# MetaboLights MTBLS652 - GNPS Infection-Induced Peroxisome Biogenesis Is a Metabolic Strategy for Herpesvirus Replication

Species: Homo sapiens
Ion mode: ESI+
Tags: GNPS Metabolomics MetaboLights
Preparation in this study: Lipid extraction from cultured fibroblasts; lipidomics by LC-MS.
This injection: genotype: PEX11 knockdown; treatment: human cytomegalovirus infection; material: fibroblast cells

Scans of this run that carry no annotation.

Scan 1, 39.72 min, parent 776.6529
	294.092,"334"
	390.202,"173"
	392.095,"455"
	394.880,"98"
	410.462,"99"
	444.833,"68"
	446.058,"161"
	457.466,"404"
	502.967,"147"
	510.208,"121"
	520.194,"139"
	523.966,"112"
	538.365,"141"
	563.116,"174"
	589.378,"96"
	591.368,"908"
	644.407,"355"
	645.636,"157"
	647.661,"230"
	677.411,"93"
	718.917,"90"
	729.047,"173"
	730.326,"999"
	733.266,"280"
	749.790,"130"
	757.791,"109"
	758.376,"900"
	767.381,"237"

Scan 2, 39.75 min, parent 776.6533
	250.024,"142"
	296.862,"104"
	370.969,"139"
	392.185,"169"
	443.390,"123"
	476.207,"116"
	538.329,"608"
	539.060,"195"
	573.125,"154"
	591.410,"170"
	612.034,"178"
	644.276,"136"
	649.203,"159"
	657.380,"118"
	660.129,"253"
	663.626,"133"
	669.541,"177"
	674.654,"269"
	676.033,"112"
	682.440,"130"
	687.297,"114"
	716.694,"122"
	718.207,"150"
	730.214,"999"
	731.238,"379"
	739.987,"234"
	740.542,"110"
	758.537,"314"

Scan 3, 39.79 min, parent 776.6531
	280.750,"62"
	294.167,"82"
	349.219,"146"
	364.116,"171"
	381.667,"72"
	387.250,"102"
	392.152,"261"
	475.458,"175"
	502.917,"95"
	534.250,"104"
	538.114,"283"
	549.627,"136"
	562.250,"69"
	562.833,"54"
	574.167,"58"
	590.960,"163"
	626.500,"53"
	659.542,"288"
	662.833,"85"
	687.917,"53"
	689.167,"65"
	712.796,"223"
	728.168,"295"
	730.013,"999"
	730.532,"158"
	746.333,"86"
	758.354,"920"
	759.500,"55"

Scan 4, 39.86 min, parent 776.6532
	297.061,"133"
	356.123,"192"
	392.338,"253"
	430.917,"79"
	452.415,"188"
	464.200,"131"
	475.381,"133"
	478.297,"127"
	507.046,"144"
	537.862,"140"
	555.040,"126"
	566.612,"244"
	591.316,"528"
	630.500,"83"
	635.389,"200"
	641.205,"148"
	659.527,"239"
	675.034,"153"
	677.000,"74"
	690.179,"360"
	706.942,"157"
	728.544,"128"
	730.152,"391"
	735.369,"122"
	757.333,"122"
	757.941,"538"
	758.661,"999"
	767.000,"85"

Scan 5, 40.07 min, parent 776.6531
	269.000,"42"
	320.044,"65"
	371.333,"126"
	380.463,"97"
	392.136,"86"
	416.302,"115"
	449.167,"52"
	450.417,"138"
	475.117,"113"
	476.333,"41"
	478.209,"75"
	485.333,"48"
	517.500,"41"
	590.363,"146"
	591.378,"102"
	630.123,"66"
	637.083,"44"
	641.083,"39"
	667.384,"91"
	677.333,"37"
	686.417,"49"
	695.667,"41"
	716.533,"114"
	729.930,"999"
	732.250,"45"
	757.250,"43"
	758.288,"488"
	767.290,"172"

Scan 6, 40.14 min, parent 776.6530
	256.967,"114"
	268.298,"142"
	294.311,"195"
	385.365,"180"
	390.281,"210"
	392.301,"274"
	411.880,"168"
	471.954,"89"
	473.378,"109"
	523.793,"81"
	533.117,"119"
	536.219,"480"
	538.194,"145"
	562.121,"128"
	591.083,"227"
	597.121,"103"
	632.000,"69"
	632.750,"65"
	635.145,"181"
	658.201,"100"
	705.388,"125"
	713.250,"79"
	730.241,"999"
	731.080,"84"
	732.243,"261"
	740.010,"183"
	756.844,"224"
	758.584,"487"

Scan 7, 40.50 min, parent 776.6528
	340.750,"86"
	345.109,"178"
	354.833,"75"
	371.000,"73"
	390.126,"133"
	392.365,"230"
	477.864,"160"
	481.785,"133"
	520.875,"133"
	562.046,"142"
	604.541,"116"
	619.250,"90"
	634.955,"119"
	635.624,"130"
	652.624,"160"
	655.282,"215"
	658.761,"289"
	676.000,"67"
	688.040,"166"
	713.036,"280"
	730.127,"438"
	733.661,"194"
	740.367,"298"
	741.833,"77"
	756.211,"124"
	757.315,"388"
	758.153,"999"
	758.803,"147"

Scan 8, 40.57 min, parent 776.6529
	222.917,"57"
	298.121,"163"
	310.778,"141"
	316.998,"191"
	389.042,"90"
	390.297,"154"
	446.064,"156"
	502.872,"108"
	551.122,"124"
	558.466,"195"
	562.196,"257"
	591.583,"999"
	594.144,"161"
	599.249,"238"
	635.333,"58"
	646.917,"56"
	661.792,"189"
	667.043,"114"
	677.083,"70"
	681.857,"181"
	686.917,"77"
	708.542,"119"
	717.886,"142"
	731.115,"188"
	749.000,"81"
	756.083,"107"
	758.414,"511"
	759.135,"121"

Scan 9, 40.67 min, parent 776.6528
	223.128,"125"
	310.874,"110"
	355.667,"61"
	370.750,"63"
	392.290,"167"
	430.966,"149"
	439.833,"67"
	519.417,"60"
	554.874,"111"
	561.167,"85"
	577.583,"69"
	607.786,"187"
	623.750,"95"
	633.250,"69"
	646.794,"180"
	649.459,"137"
	654.583,"65"
	660.284,"205"
	677.624,"234"
	717.250,"84"
	727.207,"113"
	729.908,"453"
	730.615,"175"
	751.164,"429"
	756.468,"217"
	757.200,"307"
	758.660,"999"
	763.417,"93"

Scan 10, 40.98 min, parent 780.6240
	450.530,"34"
	479.368,"36"
	490.867,"35"
	544.206,"39"
	591.540,"41"
	626.113,"38"
	638.680,"184"
	639.419,"999"
	656.290,"34"
	663.379,"32"
	682.158,"68"
	688.803,"30"
	718.170,"64"
	721.053,"42"
	737.294,"60"
	762.162,"72"
	762.703,"65"
	763.208,"134"

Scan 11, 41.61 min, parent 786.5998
	227.263,"67"
	343.793,"36"
	390.442,"38"
	394.405,"61"
	420.117,"40"
	430.208,"36"
	476.956,"56"
	538.283,"48"
	572.458,"32"
	573.379,"38"
	629.547,"35"
	645.326,"999"
	699.692,"53"
	712.616,"63"
	718.792,"32"
	723.043,"47"
	766.712,"32"
	768.366,"322"
	769.060,"179"

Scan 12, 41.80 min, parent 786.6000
	227.046,"52"
	255.712,"106"
	420.133,"56"
	422.123,"94"
	430.294,"71"
	448.374,"65"
	449.257,"142"
	450.457,"55"
	490.716,"81"
	504.117,"71"
	517.530,"75"
	522.288,"75"
	557.503,"132"
	574.667,"40"
	601.187,"249"
	607.465,"62"
	626.047,"61"
	645.441,"999"
	669.196,"62"
	716.508,"152"
	726.537,"98"
	738.709,"118"
	740.286,"52"
	768.257,"172"
	768.933,"172"
	769.449,"99"

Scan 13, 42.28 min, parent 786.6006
	377.167,"49"
	405.462,"169"
	448.881,"131"
	450.219,"126"
	475.212,"112"
	502.417,"51"
	518.966,"108"
	548.443,"159"
	606.583,"71"
	614.583,"74"
	627.458,"218"
	645.477,"999"
	656.333,"45"
	658.083,"77"
	663.445,"172"
	672.250,"74"
	698.167,"99"
	699.599,"301"
	708.500,"50"
	714.961,"159"
	725.500,"47"
	727.333,"53"
	732.861,"210"
	751.000,"45"
	768.295,"511"
	769.204,"132"

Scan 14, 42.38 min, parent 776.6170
	242.953,"31"
	390.170,"32"
	392.209,"32"
	508.793,"33"
	590.835,"53"
	633.690,"48"
	635.318,"999"
	688.620,"35"
	729.976,"86"
	730.667,"143"
	757.209,"30"
	758.397,"134"
	759.223,"110"

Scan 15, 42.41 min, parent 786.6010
	307.278,"125"
	430.297,"108"
	449.378,"97"
	456.117,"93"
	485.250,"55"
	518.537,"149"
	519.362,"103"
	573.954,"72"
	579.620,"86"
	602.667,"41"
	604.333,"37"
	625.917,"45"
	631.417,"45"
	645.309,"999"
	647.369,"124"
	651.198,"83"
	669.225,"251"
	684.372,"162"
	688.150,"199"
	716.833,"48"
	722.250,"36"
	724.843,"201"
	727.533,"94"
	741.500,"36"
	742.250,"50"
	758.667,"37"
	768.609,"412"
	769.402,"169"

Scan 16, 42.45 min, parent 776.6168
	226.792,"39"
	274.196,"33"
	294.336,"31"
	404.213,"41"
	545.255,"44"
	564.290,"30"
	591.245,"33"
	634.492,"33"
	635.326,"999"
	696.321,"35"
	713.132,"31"
	722.884,"32"
	730.232,"260"
	740.472,"38"
	758.392,"137"
	759.297,"43"

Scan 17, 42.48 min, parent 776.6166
	633.623,"34"
	635.322,"999"
	645.305,"60"
	661.457,"56"
	668.091,"35"
	730.389,"226"
	756.466,"31"
	758.220,"120"
	759.335,"34"

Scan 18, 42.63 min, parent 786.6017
	275.128,"93"
	311.004,"167"
	351.333,"54"
	394.995,"211"
	423.385,"118"
	444.876,"124"
	465.083,"56"
	504.342,"285"
	519.137,"120"
	527.202,"167"
	562.500,"55"
	575.206,"130"
	635.537,"94"
	645.235,"474"
	645.819,"221"
	650.945,"127"
	653.288,"122"
	687.701,"117"
	689.750,"81"
	696.488,"247"
	724.701,"102"
	726.698,"266"
	728.455,"105"
	740.474,"161"
	759.583,"58"
	764.468,"143"
	768.702,"999"
	769.377,"98"

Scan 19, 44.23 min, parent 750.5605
	268.960,"204"
	299.706,"161"
	364.374,"165"
	369.379,"212"
	370.057,"175"
	390.133,"705"
	391.031,"154"
	391.960,"155"
	432.796,"165"
	480.797,"292"
	546.078,"275"
	548.526,"198"
	562.009,"141"
	564.954,"171"
	584.041,"490"
	585.289,"141"
	588.462,"133"
	629.199,"275"
	650.830,"410"
	662.606,"173"
	663.184,"999"
	687.283,"196"
	689.792,"149"
	690.512,"485"
	697.377,"150"
	715.706,"183"
	733.086,"949"
	733.779,"171"

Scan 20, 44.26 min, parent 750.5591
	364.083,"48"
	377.167,"74"
	390.184,"999"
	392.051,"105"
	400.917,"41"
	432.789,"75"
	509.325,"160"
	526.250,"45"
	562.127,"85"
	583.952,"899"
	589.417,"63"
	607.345,"236"
	614.083,"43"
	622.041,"110"
	625.100,"406"
	632.333,"44"
	636.833,"53"
	637.917,"41"
	639.453,"105"
	654.298,"98"
	663.532,"209"
	669.383,"103"
	690.288,"320"
	697.537,"92"
	703.900,"292"
	705.243,"122"
	715.450,"92"
	732.580,"280"

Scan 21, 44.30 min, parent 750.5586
	246.965,"171"
	290.976,"123"
	390.076,"763"
	428.870,"132"
	432.884,"169"
	510.211,"230"
	523.123,"115"
	546.051,"155"
	563.540,"130"
	567.807,"194"
	570.417,"102"
	584.178,"262"
	593.216,"131"
	599.112,"174"
	662.306,"488"
	663.030,"999"
	664.155,"314"
	664.793,"262"
	667.673,"329"
	682.187,"275"
	684.417,"96"
	686.716,"415"
	703.871,"487"
	704.845,"197"
	706.148,"219"
	707.155,"584"
	715.258,"462"
	732.474,"435"

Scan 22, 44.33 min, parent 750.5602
	223.958,"126"
	262.215,"149"
	338.283,"169"
	390.258,"999"
	392.334,"245"
	419.115,"172"
	433.037,"192"
	453.384,"197"
	474.952,"246"
	500.792,"131"
	529.778,"282"
	530.549,"132"
	562.122,"159"
	603.538,"147"
	606.204,"117"
	607.872,"115"
	615.099,"437"
	651.624,"210"
	663.274,"657"
	668.473,"165"
	691.127,"177"
	704.128,"297"
	705.358,"421"
	707.874,"287"
	712.750,"100"
	730.292,"104"
	732.268,"706"
	733.231,"450"

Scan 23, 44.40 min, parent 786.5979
	294.047,"30"
	364.324,"49"
	376.123,"36"
	392.177,"253"
	423.040,"63"
	448.281,"39"
	474.253,"999"
	542.281,"34"
	562.622,"48"
	633.281,"39"
	663.132,"33"
	672.713,"43"
	687.748,"90"
	688.255,"75"
	689.979,"98"
	700.953,"46"
	715.707,"82"
	726.364,"32"
	747.869,"44"
	768.948,"184"
	775.415,"75"

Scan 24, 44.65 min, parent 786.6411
	313.206,"74"
	364.052,"219"
	392.176,"104"
	423.295,"60"
	474.175,"999"
	768.149,"50"
	768.743,"51"

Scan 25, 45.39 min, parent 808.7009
	252.047,"42"
	264.236,"327"
	278.159,"267"
	382.356,"105"
	415.968,"63"
	543.204,"35"
	627.988,"151"
	628.531,"39"
	630.498,"188"
	645.953,"48"
	646.472,"155"
	667.412,"93"
	674.721,"55"
	678.867,"43"
	696.366,"60"
	705.041,"43"
	723.518,"64"
	761.771,"102"
	765.204,"999"
	766.878,"40"
	772.429,"31"
	790.424,"125"
	791.201,"90"

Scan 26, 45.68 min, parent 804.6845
	309.365,"124"
	326.890,"95"
	375.954,"80"
	414.283,"141"
	440.781,"88"
	487.714,"132"
	488.841,"275"
	536.779,"144"
	571.634,"125"
	586.455,"103"
	599.794,"77"
	601.862,"161"
	622.705,"99"
	663.408,"320"
	667.607,"114"
	682.787,"102"
	686.559,"158"
	715.870,"89"
	717.381,"83"
	725.027,"94"
	754.648,"338"
	757.934,"502"
	761.222,"245"
	767.959,"74"
	770.504,"583"
	785.656,"214"
	786.458,"999"
	787.134,"95"

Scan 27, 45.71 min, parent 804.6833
	276.167,"41"
	354.876,"50"
	355.782,"58"
	400.750,"33"
	411.027,"64"
	460.787,"68"
	462.112,"74"
	474.729,"56"
	475.965,"85"
	488.950,"591"
	547.867,"72"
	548.920,"112"
	566.036,"84"
	641.469,"92"
	647.456,"81"
	658.500,"37"
	668.971,"74"
	716.250,"35"
	718.667,"39"
	728.758,"103"
	740.301,"95"
	741.133,"66"
	743.452,"54"
	754.584,"360"
	770.188,"163"
	770.983,"90"
	785.358,"164"
	786.434,"999"

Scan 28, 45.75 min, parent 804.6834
	354.799,"90"
	373.208,"128"
	394.375,"61"
	415.109,"372"
	431.280,"117"
	449.452,"70"
	488.924,"265"
	503.213,"167"
	522.215,"124"
	523.870,"89"
	527.375,"75"
	548.952,"231"
	567.962,"105"
	589.502,"109"
	596.715,"100"
	605.459,"65"
	619.123,"97"
	670.963,"66"
	686.298,"69"
	687.372,"152"
	736.667,"51"
	758.293,"439"
	760.365,"108"
	761.379,"334"
	770.698,"258"
	785.737,"431"
	786.352,"999"
	786.855,"369"

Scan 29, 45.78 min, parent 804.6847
	284.880,"80"
	355.375,"82"
	415.004,"243"
	489.001,"249"
	524.034,"300"
	538.011,"312"
	540.082,"153"
	548.715,"361"
	562.868,"321"
	608.108,"171"
	615.297,"105"
	619.446,"129"
	682.364,"178"
	683.038,"270"
	705.375,"173"
	705.917,"73"
	732.378,"92"
	745.074,"107"
	753.959,"99"
	758.258,"442"
	762.362,"206"
	765.782,"261"
	770.711,"255"
	776.545,"124"
	784.859,"124"
	786.340,"999"
	786.868,"694"
	787.787,"247"

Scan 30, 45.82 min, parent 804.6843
	266.956,"58"
	282.795,"63"
	291.035,"73"
	294.296,"59"
	327.753,"111"
	354.841,"113"
	414.995,"156"
	416.963,"77"
	474.836,"88"
	488.964,"214"
	494.131,"83"
	533.111,"97"
	548.959,"249"
	667.168,"152"
	682.993,"219"
	685.704,"98"
	686.377,"98"
	703.376,"55"
	754.653,"226"
	758.237,"594"
	761.423,"405"
	762.239,"135"
	767.536,"215"
	770.307,"638"
	774.840,"169"
	786.292,"999"
	787.110,"143"
	788.131,"62"

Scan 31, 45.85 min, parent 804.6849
	280.712,"85"
	347.116,"60"
	354.878,"60"
	377.201,"57"
	400.820,"128"
	414.800,"113"
	438.968,"53"
	488.760,"176"
	525.207,"55"
	526.956,"43"
	544.117,"65"
	548.162,"95"
	548.911,"264"
	589.953,"68"
	599.215,"73"
	696.952,"88"
	740.790,"52"
	744.386,"52"
	754.729,"70"
	758.583,"238"
	761.033,"46"
	761.765,"177"
	770.617,"207"
	780.530,"68"
	785.625,"56"
	786.188,"999"
	786.942,"280"
	795.774,"156"

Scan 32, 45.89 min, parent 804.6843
	266.705,"93"
	373.045,"84"
	488.901,"441"
	524.297,"243"
	531.952,"106"
	546.083,"60"
	548.234,"158"
	549.051,"142"
	562.121,"97"
	675.035,"115"
	683.200,"126"
	683.959,"87"
	714.792,"80"
	724.124,"73"
	743.118,"88"
	746.703,"281"
	754.781,"271"
	758.155,"569"
	761.544,"377"
	762.800,"90"
	769.548,"115"
	770.348,"223"
	770.874,"108"
	777.623,"121"
	786.131,"999"
	786.674,"585"
	787.324,"369"
	788.971,"121"

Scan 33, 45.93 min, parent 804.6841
	414.976,"130"
	460.035,"114"
	488.666,"346"
	524.008,"115"
	548.507,"234"
	549.115,"154"
	562.235,"140"
	619.263,"113"
	663.210,"119"
	665.206,"86"
	684.458,"105"
	686.533,"86"
	706.128,"85"
	714.279,"119"
	741.049,"180"
	754.127,"111"
	754.817,"87"
	756.643,"94"
	757.530,"315"
	758.151,"640"
	758.695,"99"
	761.612,"142"
	767.804,"83"
	770.671,"580"
	785.611,"98"
	786.494,"999"
	787.609,"120"
	793.696,"130"

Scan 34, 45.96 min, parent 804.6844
	315.197,"110"
	354.982,"126"
	386.365,"52"
	401.031,"48"
	428.966,"39"
	488.810,"111"
	490.203,"43"
	548.657,"146"
	563.536,"39"
	619.296,"42"
	623.536,"51"
	652.135,"61"
	664.333,"32"
	692.465,"40"
	693.198,"44"
	704.878,"49"
	726.688,"73"
	738.123,"41"
	740.218,"42"
	754.858,"175"
	757.893,"626"
	758.421,"606"
	770.249,"160"
	770.879,"138"
	776.456,"47"
	786.249,"999"
	786.764,"249"
	789.053,"47"

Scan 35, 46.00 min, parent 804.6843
	355.037,"65"
	408.333,"46"
	418.796,"67"
	426.295,"65"
	474.949,"161"
	488.847,"309"
	548.449,"112"
	566.547,"74"
	660.048,"162"
	665.508,"182"
	669.954,"76"
	675.207,"106"
	683.873,"199"
	686.669,"303"
	707.374,"63"
	744.461,"96"
	746.075,"126"
	751.551,"87"
	754.767,"330"
	756.200,"77"
	758.291,"999"
	761.583,"53"
	766.250,"48"
	770.363,"203"
	770.901,"246"
	785.366,"85"
	785.922,"273"
	786.571,"937"

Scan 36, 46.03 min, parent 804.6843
	283.131,"65"
	327.041,"60"
	354.981,"178"
	414.945,"180"
	433.390,"93"
	488.943,"391"
	524.162,"133"
	548.748,"135"
	549.249,"102"
	552.124,"84"
	575.208,"170"
	605.288,"79"
	705.368,"67"
	711.959,"88"
	745.042,"88"
	754.382,"88"
	754.917,"105"
	758.300,"999"
	763.208,"92"
	766.719,"96"
	769.197,"71"
	770.045,"179"
	770.623,"359"
	780.613,"69"
	785.949,"165"
	786.705,"147"
	787.541,"100"
	788.330,"143"

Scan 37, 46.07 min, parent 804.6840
	236.951,"49"
	354.999,"49"
	391.333,"41"
	411.338,"175"
	414.964,"62"
	421.961,"68"
	432.205,"63"
	465.950,"76"
	488.797,"561"
	524.298,"73"
	540.000,"40"
	548.280,"87"
	548.828,"202"
	562.837,"104"
	567.710,"66"
	621.417,"50"
	623.037,"84"
	657.386,"58"
	685.757,"120"
	689.250,"110"
	739.626,"61"
	741.114,"109"
	753.526,"115"
	758.345,"813"
	774.336,"106"
	776.116,"94"
	783.704,"52"
	786.553,"999"

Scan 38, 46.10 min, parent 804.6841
	236.990,"86"
	414.935,"142"
	488.818,"215"
	541.088,"123"
	548.092,"79"
	548.911,"276"
	566.072,"102"
	591.116,"93"
	615.538,"36"
	668.371,"54"
	687.201,"122"
	699.498,"77"
	722.361,"55"
	754.451,"46"
	758.214,"999"
	759.128,"63"
	760.715,"39"
	769.548,"39"
	770.255,"159"
	770.871,"221"
	786.052,"218"
	786.554,"555"

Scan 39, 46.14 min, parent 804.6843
	320.801,"42"
	433.430,"37"
	461.113,"43"
	488.706,"161"
	524.123,"47"
	548.714,"323"
	565.753,"86"
	566.379,"57"
	619.250,"30"
	643.939,"54"
	654.292,"33"
	704.339,"91"
	719.951,"102"
	754.293,"35"
	756.846,"37"
	758.225,"999"
	770.554,"250"
	774.620,"34"
	786.538,"529"
	787.408,"59"

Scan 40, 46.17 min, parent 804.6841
	369.042,"46"
	414.944,"233"
	488.733,"225"
	548.446,"230"
	550.121,"59"
	566.083,"238"
	566.613,"63"
	578.790,"47"
	620.613,"54"
	636.623,"86"
	648.624,"42"
	670.219,"58"
	705.288,"50"
	714.225,"60"
	720.125,"57"
	726.667,"34"
	741.123,"52"
	754.845,"245"
	758.258,"999"
	759.250,"36"
	770.235,"190"
	784.167,"33"
	786.447,"892"
	787.280,"63"
	795.246,"101"

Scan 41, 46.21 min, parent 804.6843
	354.829,"83"
	400.955,"44"
	432.464,"65"
	434.461,"53"
	488.388,"77"
	489.028,"71"
	524.261,"171"
	530.203,"46"
	543.083,"31"
	548.628,"487"
	555.083,"40"
	566.049,"110"
	666.209,"64"
	671.869,"113"
	724.613,"75"
	754.840,"89"
	755.960,"70"
	757.685,"75"
	758.327,"999"
	770.609,"76"
	778.794,"45"
	786.435,"884"
	787.461,"71"

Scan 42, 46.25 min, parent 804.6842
	267.181,"162"
	281.124,"48"
	354.957,"87"
	376.956,"41"
	432.201,"114"
	487.193,"69"
	488.667,"41"
	519.200,"69"
	548.707,"98"
	559.212,"43"
	566.113,"246"
	651.357,"67"
	652.041,"64"
	662.279,"59"
	674.287,"114"
	691.781,"60"
	705.448,"54"
	725.957,"63"
	727.583,"40"
	747.364,"52"
	754.633,"136"
	757.296,"48"
	758.259,"999"
	763.031,"67"
	769.127,"95"
	770.672,"229"
	786.510,"705"
	787.110,"101"

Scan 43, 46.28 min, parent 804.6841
	282.704,"65"
	384.213,"62"
	401.013,"128"
	414.745,"108"
	415.376,"46"
	418.464,"39"
	488.801,"265"
	548.428,"119"
	566.242,"84"
	619.294,"120"
	622.785,"43"
	663.117,"42"
	666.875,"122"
	690.071,"90"
	704.505,"83"
	723.954,"76"
	726.627,"47"
	749.138,"50"
	754.206,"161"
	754.756,"76"
	758.207,"999"
	770.697,"204"
	771.951,"59"
	774.270,"129"
	786.481,"985"
	787.280,"110"

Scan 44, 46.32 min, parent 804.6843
	236.918,"65"
	358.885,"50"
	401.125,"86"
	433.334,"51"
	474.558,"97"
	488.878,"159"
	548.993,"126"
	565.788,"52"
	566.343,"107"
	605.455,"45"
	646.285,"98"
	649.362,"54"
	685.036,"98"
	696.235,"185"
	705.199,"80"
	710.291,"43"
	726.166,"99"
	754.304,"91"
	757.195,"150"
	758.309,"999"
	760.500,"35"
	761.961,"93"
	766.618,"74"
	770.578,"306"
	786.374,"767"
	787.079,"148"

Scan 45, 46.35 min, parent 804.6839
	237.041,"41"
	354.987,"114"
	401.052,"56"
	414.766,"134"
	430.284,"50"
	433.292,"55"
	488.745,"225"
	502.000,"37"
	523.383,"59"
	548.083,"34"
	548.762,"73"
	566.349,"214"
	658.786,"41"
	673.960,"46"
	722.707,"82"
	726.420,"170"
	727.450,"45"
	746.215,"44"
	758.260,"999"
	770.687,"223"
	786.467,"651"

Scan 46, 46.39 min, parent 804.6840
	341.123,"62"
	354.657,"118"
	414.794,"175"
	418.296,"84"
	423.174,"82"
	432.110,"66"
	488.664,"288"
	496.373,"44"
	524.090,"172"
	546.208,"48"
	559.058,"44"
	566.314,"155"
	617.442,"91"
	662.863,"99"
	669.033,"69"
	671.883,"54"
	684.119,"50"
	706.790,"52"
	712.333,"43"
	714.281,"64"
	722.960,"112"
	746.341,"106"
	754.533,"91"
	758.190,"999"
	764.608,"71"
	770.628,"310"
	784.963,"78"
	786.291,"474"

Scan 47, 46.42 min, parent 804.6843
	326.923,"140"
	354.930,"91"
	414.952,"74"
	475.124,"51"
	489.042,"75"
	524.205,"97"
	534.953,"99"
	591.213,"56"
	640.500,"46"
	659.448,"59"
	660.553,"66"
	663.060,"249"
	669.749,"118"
	683.782,"81"
	685.667,"39"
	686.916,"129"
	720.250,"109"
	741.624,"50"
	754.428,"157"
	757.725,"293"
	758.432,"591"
	768.525,"63"
	770.207,"83"
	771.548,"111"
	781.450,"90"
	785.782,"84"
	786.326,"999"
	786.971,"78"

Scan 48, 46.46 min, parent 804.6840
	237.043,"80"
	284.869,"101"
	354.994,"156"
	415.055,"62"
	417.305,"55"
	433.290,"40"
	466.446,"53"
	488.902,"399"
	566.461,"51"
	621.463,"98"
	633.366,"69"
	662.536,"43"
	672.107,"119"
	682.869,"77"
	722.865,"70"
	723.534,"70"
	736.117,"74"
	744.668,"115"
	754.125,"36"
	758.260,"999"
	770.721,"79"
	786.321,"919"
	786.869,"344"

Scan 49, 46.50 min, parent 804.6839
	238.917,"31"
	280.879,"50"
	329.000,"30"
	354.878,"192"
	386.377,"69"
	414.716,"72"
	419.958,"59"
	428.806,"69"
	545.333,"37"
	548.722,"133"
	566.546,"50"
	576.539,"53"
	600.788,"78"
	620.755,"113"
	644.333,"32"
	644.952,"98"
	653.707,"40"
	717.956,"82"
	726.370,"56"
	756.312,"94"
	757.539,"65"
	758.116,"999"
	770.873,"197"
	783.500,"32"
	785.828,"570"
	786.518,"420"

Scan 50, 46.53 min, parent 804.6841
	397.777,"92"
	414.912,"241"
	434.458,"193"
	488.753,"286"
	490.712,"76"
	524.192,"74"
	548.791,"97"
	564.135,"126"
	566.314,"333"
	574.958,"58"
	591.067,"194"
	623.047,"143"
	630.372,"78"
	663.389,"246"
	669.333,"56"
	700.511,"171"
	715.250,"48"
	749.289,"60"
	756.439,"390"
	758.301,"999"
	769.333,"54"
	770.032,"74"
	770.581,"429"
	780.361,"122"
	784.167,"58"
	785.431,"260"
	786.057,"358"
	786.726,"563"

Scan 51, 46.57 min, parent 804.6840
	340.943,"67"
	355.172,"244"
	392.040,"61"
	400.957,"61"
	438.779,"68"
	449.327,"66"
	488.785,"212"
	492.282,"111"
	504.958,"44"
	519.374,"44"
	536.393,"70"
	548.781,"212"
	621.871,"55"
	698.290,"95"
	714.531,"69"
	723.296,"65"
	740.871,"53"
	743.368,"49"
	745.213,"76"
	754.203,"95"
	754.747,"130"
	757.513,"113"
	758.250,"788"
	758.810,"207"
	770.609,"164"
	786.562,"999"
	787.385,"79"
	791.207,"47"
